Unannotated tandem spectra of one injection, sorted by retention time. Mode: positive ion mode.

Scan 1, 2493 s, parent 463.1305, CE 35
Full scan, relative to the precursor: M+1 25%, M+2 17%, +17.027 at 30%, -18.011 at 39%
193.1825:22 194.0832:8 207.1449:10 209.1315:8 223.2047:9 373.0793:7 384.3230:6 390.1344:7 399.2937:28 403.3568:7 405.3169:6 409.4723:7 413.5056:9 416.9832:12 418.0694:6 421.9546:31 427.3684:27 429.0121:6 442.2388:9 445.0437:100 447.1591:7 453.9856:19

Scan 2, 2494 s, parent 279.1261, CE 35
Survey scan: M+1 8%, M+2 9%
123.0616:2 147.1715:3 149.0745:4 167.0997:4 179.1306:3 193.0500:81 201.1568:4 203.2164:5 204.9603:9 207.1036:16 209.1414:10 210.9757:5 221.0892:50 225.0414:5 234.1037:4 235.1143:100 237.1281:8 239.1956:2 253.0282:24 261.1745:22 263.0704:41 275.9401:2

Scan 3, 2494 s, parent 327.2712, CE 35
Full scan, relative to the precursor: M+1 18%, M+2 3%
109.1432:2 111.1279:3 122.9716:2 130.8915:1 137.0312:2 141.0098:2 143.0623:1 155.1757:2 157.0890:2 169.0371:3 199.0918:2 213.0619:5 227.1586:6 239.0926:3 249.2289:14 250.9338:9 267.3281:2 269.1078:2 281.2311:3 286.1307:2 291.2046:3 309.2607:100

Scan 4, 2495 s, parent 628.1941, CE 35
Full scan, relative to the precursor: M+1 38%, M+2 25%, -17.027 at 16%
191.0184:6 207.0759:12 223.1449:37 240.8286:5 281.2413:4 297.1101:3 355.1147:21 370.9973:100 372.0582:3 374.3657:4 388.3766:4 444.9041:34 446.0959:3 591.2219:5 591.9966:6 592.6700:33 593.6126:4 594.5874:3 608.0778:4 609.1214:7 610.1685:10 611.2585:6

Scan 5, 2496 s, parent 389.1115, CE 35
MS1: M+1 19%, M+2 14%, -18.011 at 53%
120.9733:4 135.0596:4 137.1442:8 149.0916:10 166.8090:6 222.8087:4 281.1796:2 285.1601:2 297.0871:100 308.1832:3 325.0881:6 326.0927:2 329.2437:3 331.3712:3 343.0063:10 343.8147:3 344.9246:4 348.7725:2 353.1152:8 371.0950:39 373.0389:2 380.7636:2

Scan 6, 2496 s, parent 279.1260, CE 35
134.9811:3 149.0894:7 167.0841:4 179.1091:2 193.1335:76 195.1804:4 201.0907:4 204.8919:11 207.1024:18 209.0515:12 211.1198:3 221.0445:42 223.2342:3 225.0979:4 233.1063:3 234.9970:100 237.2584:5 243.1988:5 253.0172:20 261.2099:18 263.1623:47 265.1514:3

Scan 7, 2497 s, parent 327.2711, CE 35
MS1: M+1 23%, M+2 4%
95.0515:1 111.1077:2 118.9786:1 129.1157:3 133.0231:1 143.1540:3 155.0925:2 169.2162:1 171.2112:2 175.0184:2 183.0373:4 213.1199:4 215.2138:1 249.2339:11 250.9174:6 267.3127:2 269.0434:2 281.1056:2 291.3153:4 299.2739:1 309.2881:100 318.0483:3

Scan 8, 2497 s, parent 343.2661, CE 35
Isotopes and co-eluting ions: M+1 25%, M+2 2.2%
109.1262:3 123.1159:2 150.9290:1 175.1652:3 185.1373:1 233.2730:1 255.1445:1 259.1154:1 287.3254:1 296.9188:3 298.1908:1 301.1920:5 302.0351:2 307.2462:9 325.2364:100 326.1982:2 327.1008:1 333.9351:1

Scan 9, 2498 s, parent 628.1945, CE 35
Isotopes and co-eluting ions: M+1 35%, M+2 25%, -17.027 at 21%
191.0741:4 207.1604:21 223.1062:44 240.0007:3 240.7399:4 267.0081:2 297.1251:3 355.1331:23 371.0029:100 372.2057:4 373.2697:2 374.3162:4 388.3569:5 444.9265:38 563.4421:3 567.3321:2 592.0150:9 592.7618:38 608.8645:5 609.7434:10 610.5063:5 611.1075:2

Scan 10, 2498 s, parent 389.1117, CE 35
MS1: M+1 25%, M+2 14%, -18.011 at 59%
133.0470:3 137.0935:5 149.1677:15 166.8625:9 223.0919:8 254.8821:2 297.1278:100 308.1104:2 317.3003:2 324.7700:13 326.0181:3 330.1899:3 343.1444:8 344.1608:3 346.6528:5 347.3454:3 348.1494:2 353.0602:8 369.2914:3 371.1050:35 372.0350:3 387.0442:3

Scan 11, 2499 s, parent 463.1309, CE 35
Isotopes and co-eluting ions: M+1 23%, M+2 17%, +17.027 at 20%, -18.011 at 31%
137.1604:5 149.1766:8 192.7874:8 193.7925:10 207.0647:10 207.9550:5 209.1295:6 222.8256:6 309.3740:5 342.8451:7 371.1212:6 391.2143:4 399.0630:15 403.3285:8 405.3101:11 417.2571:21 422.0103:26 427.2004:26 440.0995:5 444.4676:8 445.1047:100 454.1661:11

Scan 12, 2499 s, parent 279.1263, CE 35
109.0745:3 149.0950:4 167.1093:3 193.0389:77 195.1504:2 201.0802:8 204.9898:13 207.1934:22 209.1225:18 211.0810:4 219.2176:3 221.0202:48 224.9820:3 235.1676:100 237.1030:8 239.1226:4 243.1646:5 244.1012:2 252.9364:23 261.1710:19 263.1219:43 265.2278:2

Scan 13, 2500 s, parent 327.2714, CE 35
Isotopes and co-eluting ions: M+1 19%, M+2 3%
99.0766:1 123.0307:1 131.1612:1 137.1831:1 143.0604:2 155.1249:1 169.1437:2 175.1449:1 179.0356:1 185.1240:1 197.2220:2 213.2460:4 227.1375:2 239.2393:1 249.3028:8 250.9637:8 267.2140:2 281.0490:3 286.0073:3 291.1493:4 299.0598:1 309.2377:100

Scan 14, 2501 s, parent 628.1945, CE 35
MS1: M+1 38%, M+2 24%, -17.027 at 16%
191.0996:6 207.0079:19 223.1010:38 296.9713:3 355.1004:21 370.9627:100 372.0116:4 374.2172:2 429.1774:2 444.9800:36 547.0953:2 563.2626:2 565.0418:3 576.7167:2 581.3066:2 583.2448:2 591.7898:6 592.6585:38 604.8679:2 608.7961:6 609.4792:4 610.3350:9

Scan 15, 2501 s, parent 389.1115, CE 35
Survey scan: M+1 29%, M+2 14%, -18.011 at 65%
133.0476:3 135.1578:5 135.9924:3 137.1203:7 149.0964:21 163.1403:3 166.8263:6 169.2011:3 223.1771:8 283.0806:5 295.3408:5 297.1359:100 324.9038:10 326.3370:3 329.3160:4 342.3555:6 343.1558:11 344.1038:4 347.9663:5 353.1052:11 371.1477:37 372.1573:6

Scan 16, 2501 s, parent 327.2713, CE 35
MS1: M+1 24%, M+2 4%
111.0220:2 123.1639:2 129.0231:3 139.0529:1 143.0900:2 155.1583:5 167.0437:2 169.1695:2 175.0210:1 199.1873:2 213.2428:5 227.0511:4 231.0762:1 232.9791:1 245.0207:1 251.0241:7 281.2784:2 285.7405:3 291.1380:3 296.9791:1 299.3560:2 309.2607:100

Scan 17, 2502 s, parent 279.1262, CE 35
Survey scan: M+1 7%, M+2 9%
107.0546:2 123.1317:2 149.1315:6 153.0538:2 167.0185:4 179.1225:2 182.9068:2 193.1486:72 203.1268:3 204.8203:9 207.0829:18 209.1105:12 211.0654:4 220.9997:44 232.9695:2 234.9826:100 237.0878:9 239.0881:3 244.3000:2 252.9719:16 261.1520:16 263.1733:37

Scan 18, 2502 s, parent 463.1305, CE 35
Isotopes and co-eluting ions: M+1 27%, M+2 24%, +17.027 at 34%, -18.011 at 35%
197.0854:9 207.1125:11 231.1878:13 296.9510:10 302.9186:12 308.1095:13 324.8380:9 359.1703:12 381.3092:35 399.0428:20 400.2064:17 403.4474:10 407.1325:10 417.1244:60 417.9685:29 422.0647:100 427.2813:9 443.9973:15 444.9898:80 445.7869:39 446.8906:30 454.3830:17

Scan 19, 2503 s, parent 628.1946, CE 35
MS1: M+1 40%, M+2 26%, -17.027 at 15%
190.9737:5 207.0238:18 209.0417:2 223.0979:36 225.0982:2 240.0768:2 267.0939:2 355.0642:19 370.9693:100 371.9413:2 374.3215:1 388.2946:2 388.9205:3 444.9368:34 563.9431:2 591.1688:3 592.6035:22 593.4960:2 608.7777:4 609.8340:7 610.6590:3 611.6518:2

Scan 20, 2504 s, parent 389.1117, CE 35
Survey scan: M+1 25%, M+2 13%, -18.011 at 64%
119.0625:2 132.8901:3 137.0465:3 149.1645:10 166.9356:7 223.2053:2 279.2152:2 281.0838:2 296.9547:100 301.0656:2 307.3840:2 313.0389:2 324.8609:4 329.1987:2 342.7586:3 345.2706:2 348.0468:2 353.1396:6 353.8325:2 357.0523:2 371.2242:29 371.9994:3

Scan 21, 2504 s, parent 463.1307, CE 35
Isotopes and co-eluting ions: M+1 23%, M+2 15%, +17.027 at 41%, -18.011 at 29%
191.1530:7 194.9175:9 207.0898:10 208.2202:27 222.9957:8 319.3610:15 333.1300:25 369.8408:8 371.3430:7 399.1982:35 403.3300:10 405.1922:12 412.9885:9 417.0112:17 417.8240:10 421.2216:8 422.1715:44 439.9376:15 444.1669:16 445.2032:100 446.2049:12 447.1571:7

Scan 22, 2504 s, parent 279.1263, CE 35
95.0908:2 149.1726:6 167.0235:4 193.0596:74 194.8887:3 201.2231:4 204.9801:12 207.1056:26 209.1242:11 211.0414:4 219.2505:3 221.0616:53 223.2559:3 225.1230:5 233.2291:2 235.0468:100 237.2145:8 238.9380:4 243.1807:6 253.0599:26 261.2318:24 263.1218:46

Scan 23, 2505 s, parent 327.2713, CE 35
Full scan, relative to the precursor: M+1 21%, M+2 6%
97.1262:2 109.0444:1 129.1314:3 143.1259:1 145.0944:1 155.1309:2 169.1776:2 171.2163:2 174.9226:1 184.9308:1 213.2463:5 227.1609:4 239.1999:1 250.9264:8 252.9941:2 267.1058:3 269.1695:3 281.1248:3 286.1201:2 291.2365:4 293.1580:1 309.2492:100

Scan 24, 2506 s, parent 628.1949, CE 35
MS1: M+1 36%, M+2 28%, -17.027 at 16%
191.1216:5 207.0984:18 223.0416:39 224.9657:5 239.8413:2 296.9957:4 355.1896:18 356.2444:3 370.9480:100 371.9268:5 388.1522:3 388.9328:2 428.8663:2 445.0071:28 563.0704:2 565.0701:3 591.6139:4 592.6376:45 593.7454:2 609.0768:11 610.1161:10 611.0656:3

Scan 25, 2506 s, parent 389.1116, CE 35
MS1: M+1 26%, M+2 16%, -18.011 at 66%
133.1239:3 135.1282:4 136.1553:4 137.1022:5 149.1053:14 166.9663:8 173.1217:2 223.0179:3 285.1996:2 296.9271:100 307.3259:4 313.0049:2 325.1056:4 326.2643:3 329.0884:2 342.9218:9 344.0445:3 347.7251:3 352.7246:5 370.4448:9 371.1442:26 372.3297:5

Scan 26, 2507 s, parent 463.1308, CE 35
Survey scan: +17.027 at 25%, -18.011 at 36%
180.8395:11 195.0291:11 206.9600:22 209.2497:13 296.7220:24 343.0701:13 359.1086:16 361.3270:13 362.8170:13 371.0696:15 375.2140:14 399.1111:32 400.0580:36 407.3631:11 422.1672:63 427.2447:11 432.4067:12 433.3243:25 435.1639:12 444.7175:89 445.3904:100 448.1948:13

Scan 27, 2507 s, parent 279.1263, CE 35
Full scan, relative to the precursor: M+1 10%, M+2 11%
94.9328:2 149.1483:3 159.1791:1 167.1263:4 179.0344:2 193.0684:70 195.0764:3 201.2184:3 204.9552:8 207.0154:22 209.0496:14 211.0469:4 220.9945:46 223.1149:1 225.1238:3 235.0833:100 237.0716:5 238.9872:3 253.1406:23 261.1581:26 262.2922:7 263.1204:42

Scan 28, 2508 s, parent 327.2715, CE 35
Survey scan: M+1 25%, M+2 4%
111.0212:1 115.0858:1 129.0789:2 142.9854:2 151.1124:1 155.1417:2 175.0681:2 183.1656:2 213.2254:5 227.1060:4 251.0387:5 257.1880:1 267.0320:1 269.0924:1 271.1401:1 281.0709:3 285.1940:1 285.9103:3 291.1770:3 299.3326:2 309.2188:100 318.6586:2

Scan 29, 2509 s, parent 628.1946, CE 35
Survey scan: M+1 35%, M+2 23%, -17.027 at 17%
191.1089:4 207.1375:16 223.1475:35 224.9321:2 240.0960:2 240.7401:6 296.8456:3 355.1668:17 370.9888:100 371.8843:2 374.3433:2 388.8669:2 429.0527:2 444.4056:3 445.0317:31 547.1705:2 582.2580:3 583.1459:2 592.6347:41 593.6501:2 609.0563:3 609.9510:9

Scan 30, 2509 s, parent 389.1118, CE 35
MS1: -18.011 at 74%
135.1701:8 136.0213:3 136.9903:7 149.1320:16 166.8631:14 241.0818:2 265.2048:3 281.1012:3 283.3334:5 296.9741:100 305.2591:2 309.1228:5 325.1219:6 326.2870:3 343.1944:9 344.1871:4 345.0480:2 347.0829:3 353.3023:8 365.7098:2 370.9987:31 373.1377:4

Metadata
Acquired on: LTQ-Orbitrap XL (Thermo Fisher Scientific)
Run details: a blank or control run
Study: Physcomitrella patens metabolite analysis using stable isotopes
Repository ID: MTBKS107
